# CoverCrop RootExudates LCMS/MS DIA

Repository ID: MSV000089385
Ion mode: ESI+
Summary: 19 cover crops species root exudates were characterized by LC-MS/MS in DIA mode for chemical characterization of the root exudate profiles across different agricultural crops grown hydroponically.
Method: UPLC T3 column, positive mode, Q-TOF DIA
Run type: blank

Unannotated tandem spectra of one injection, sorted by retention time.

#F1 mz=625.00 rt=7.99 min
above 60% of base peak: 84.960	279.094
25-60%: 201.047	333.206	335.220	437.194	563.378
5-25%: 91.055	97.970	98.963	100.076	119.085	124.086	198.186	229.142	301.076	351.217	438.197	489.305	577.306	599.325	601.135

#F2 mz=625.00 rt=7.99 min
above 60% of base peak: 84.960	201.046	279.094	437.194
25-60%: 100.077
5-25%: 91.054	97.969	98.961	119.086	124.087	198.186	229.143	280.097	291.195	301.075	319.226	333.204	335.219	438.196	489.308	563.374	599.320

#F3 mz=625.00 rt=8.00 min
above 60% of base peak: 84.960	437.193
25-60%: 198.187	201.046	279.094
5-25%: 86.061	91.055	97.969	98.962	100.076	119.087	124.087	229.140	280.099	301.076	321.242	333.205	335.220	438.197	489.307	563.378	599.321

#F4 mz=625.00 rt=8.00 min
above 60% of base peak: 437.193
25-60%: 84.960	198.185	201.047	279.093
5-25%: 86.061	91.054	97.967	98.962	100.076	119.086	229.142	301.076	333.204	335.220	438.198	489.307	563.380	599.323	599.823
below 5%: 124.086	280.097

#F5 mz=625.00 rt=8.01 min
above 60% of base peak: 437.194
25-60%: 84.960	279.094
5-25%: 86.061	97.970	98.961	100.076	119.086	124.087	198.186	201.047	229.142	301.075	333.206	335.222	438.198	563.380	599.322	599.827
below 5%: 91.054	95.086	280.099

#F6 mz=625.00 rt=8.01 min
above 60% of base peak: 437.194
25-60%: 84.960	198.186	201.047	279.094
5-25%: 86.060	91.055	98.963	100.076	119.086	124.088	301.077	333.203	335.219	438.198	563.379	599.322
below 5%: 97.968	229.142	337.239	351.214	599.823

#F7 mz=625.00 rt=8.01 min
above 60% of base peak: 437.194
25-60%: 84.960	198.185	201.046	279.093
5-25%: 86.061	91.055	97.969	98.962	100.076	119.086	124.087	229.141	280.097	291.195	301.076	333.206	335.219	438.199	563.379	599.322
below 5%: 321.243

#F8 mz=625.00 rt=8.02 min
above 60% of base peak: 84.960	437.194
25-60%: 198.186	201.047	279.093
5-25%: 86.060	91.054	95.086	97.969	98.962	100.076	119.084	124.086	229.142	280.099	291.195	301.075	319.224	333.205	335.218	438.198	599.325

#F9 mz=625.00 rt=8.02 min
above 60% of base peak: 84.960	201.047	437.194
25-60%: 100.076	198.185	279.093
5-25%: 86.062	91.054	97.970	98.962	124.087	229.144	280.099	291.193	301.077	319.227	333.203	335.221	351.211	438.199	599.321	621.333

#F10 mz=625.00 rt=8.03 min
above 60% of base peak: 84.960	279.094
25-60%: 201.047	437.195
5-25%: 91.055	97.970	98.962	100.076	119.087	124.085	198.186	229.142	277.180	280.099	301.076	319.227	333.204	335.220	337.238	351.212	438.199	621.334

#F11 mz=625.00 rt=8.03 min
above 60% of base peak: 84.960	279.094
25-60%: 201.047	333.204	335.220
5-25%: 91.054	97.969	98.962	100.077	198.184	229.141	277.181	280.097	291.196	301.076	319.227	321.243	351.215	437.194	563.380	621.334	621.838

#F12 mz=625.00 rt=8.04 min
above 60% of base peak: 84.960
25-60%: 201.046	279.094
5-25%: 91.054	95.087	97.970	98.962	100.076	124.088	125.988	229.142	277.179	280.096	291.195	301.077	319.223	321.239	333.205	335.219	437.192	621.331	621.837

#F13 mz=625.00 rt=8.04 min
above 60% of base peak: 84.960	279.094
25-60%: 100.076	201.047	335.218
5-25%: 91.056	95.086	96.963	97.970	98.961	124.088	229.143	280.100	291.195	301.076	319.225	321.242	333.204	337.235	351.213	621.332	621.835

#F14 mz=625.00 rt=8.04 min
above 60% of base peak: 84.960	279.095
25-60%: 201.047
5-25%: 91.054	95.086	97.970	98.962	100.076	124.088	229.141	267.124	277.178	280.098	291.195	301.078	319.223	333.205	335.219	337.236	349.200	621.336	621.834

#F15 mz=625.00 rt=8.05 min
above 60% of base peak: 84.960	201.047	279.094
25-60%: 100.076	335.221
5-25%: 79.055	91.055	97.970	98.963	124.087	229.142	280.095	284.295	291.194	301.076	319.225	333.204	337.234	349.195	351.214	621.335	621.840

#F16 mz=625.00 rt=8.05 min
above 60% of base peak: 84.960	201.046	279.095
25-60%: 100.076	333.204	335.219
5-25%: 77.040	91.055	97.969	98.963	124.088	225.090	229.142	277.179	280.098	284.296	291.193	301.076	349.202	351.213	437.195	621.334

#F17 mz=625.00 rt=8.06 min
above 60% of base peak: 84.960	201.047	279.094
25-60%: 100.076	335.220
5-25%: 77.039	91.053	97.968	98.963	105.035	124.086	225.094	229.141	280.098	284.297	291.195	300.290	301.076	319.223	321.239	333.203	349.197

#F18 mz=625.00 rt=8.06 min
above 60% of base peak: 84.960	279.094
25-60%: 100.076	201.047	335.221
5-25%: 91.055	95.086	97.969	98.962	124.088	225.088	229.140	268.263	284.294	291.195	300.291	301.077	321.239	333.204	337.233	349.196	437.193

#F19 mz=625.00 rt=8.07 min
above 60% of base peak: 84.960	201.047	279.095
25-60%: 100.076	268.264
5-25%: 77.039	91.055	97.970	98.962	124.089	229.143	269.268	280.100	284.297	291.194	300.290	301.076	319.226	333.206	335.218	337.235	351.214

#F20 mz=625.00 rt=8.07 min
above 60% of base peak: 84.960	268.264	279.095
25-60%: 100.076	201.047
5-25%: 91.054	97.970	98.961	124.087	229.147	269.268	277.178	280.098	300.290	301.075	319.222	321.242	333.205	335.219	337.236	351.214	473.306

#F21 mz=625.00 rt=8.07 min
above 60% of base peak: 268.264
25-60%: 84.960	201.046	279.095
5-25%: 91.056	97.969	98.963	100.076	124.087	229.143	269.267	280.099	300.290	301.076	321.239	333.207	335.220	451.323	473.302
below 5%: 77.040	95.086	319.224

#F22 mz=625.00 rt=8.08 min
above 60% of base peak: 268.264
25-60%: 84.960	201.047	279.095
5-25%: 91.055	97.969	98.962	100.076	124.088	269.268	291.193	301.076	333.204	335.220	473.302
below 5%: 206.045	280.098	300.290	319.227	321.243	351.216	451.318

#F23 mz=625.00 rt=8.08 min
above 60% of base peak: 268.264
25-60%: 84.960	201.047	279.094
5-25%: 91.055	97.969	98.962	100.076	269.269	291.195	301.076	333.204	335.218	473.303
below 5%: 95.086	124.087	280.097	321.238	337.234	341.159	349.202	451.322

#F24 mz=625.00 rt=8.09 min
above 60% of base peak: 268.264
25-60%: 84.960	201.047	279.094
5-25%: 97.970	98.961	100.076	124.088	229.143	269.267	280.096	291.194	301.076	321.239	333.204	335.218	337.233	341.158	473.302
below 5%: 91.054	95.086	319.226

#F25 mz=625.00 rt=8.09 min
above 60% of base peak: 84.960	268.264
25-60%: 100.076	201.047	279.093
5-25%: 81.070	91.054	97.969	98.962	124.086	229.142	269.268	280.097	291.194	301.077	319.225	321.238	333.204	335.218	341.157	351.216	473.300

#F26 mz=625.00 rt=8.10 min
above 60% of base peak: 84.960	201.047	268.264	279.094
25-60%: 100.077	335.220
5-25%: 91.055	95.086	97.969	98.961	110.010	124.086	229.141	269.268	280.097	291.193	301.076	319.226	321.239	333.205	341.160	351.216

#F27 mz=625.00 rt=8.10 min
above 60% of base peak: 84.960	201.047	279.093
25-60%: 100.076	268.265	335.219
5-25%: 91.052	95.086	97.969	98.962	100.959	124.088	229.142	277.176	280.098	291.194	301.074	319.226	321.239	333.206	337.238	341.156

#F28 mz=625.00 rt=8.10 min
above 60% of base peak: 84.960	279.094
25-60%: 201.047	335.219
5-25%: 97.969	98.962	100.076	100.957	124.087	179.069	229.142	242.286	268.264	280.100	291.192	293.212	301.075	319.222	321.243	333.203	337.235	351.213

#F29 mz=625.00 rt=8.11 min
above 60% of base peak: 84.960	201.047	279.094
25-60%: 100.077	335.219
5-25%: 77.040	91.054	95.086	97.969	98.962	124.087	229.144	242.285	280.096	291.194	301.076	319.226	321.239	333.203	337.237	349.198	351.215

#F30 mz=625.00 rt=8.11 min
above 60% of base peak: 84.960	201.046	279.094
25-60%: 335.219
5-25%: 91.054	95.086	97.969	98.963	100.076	100.959	110.011	124.087	202.051	229.143	242.285	277.177	280.099	291.194	301.076	319.227	321.240	333.205
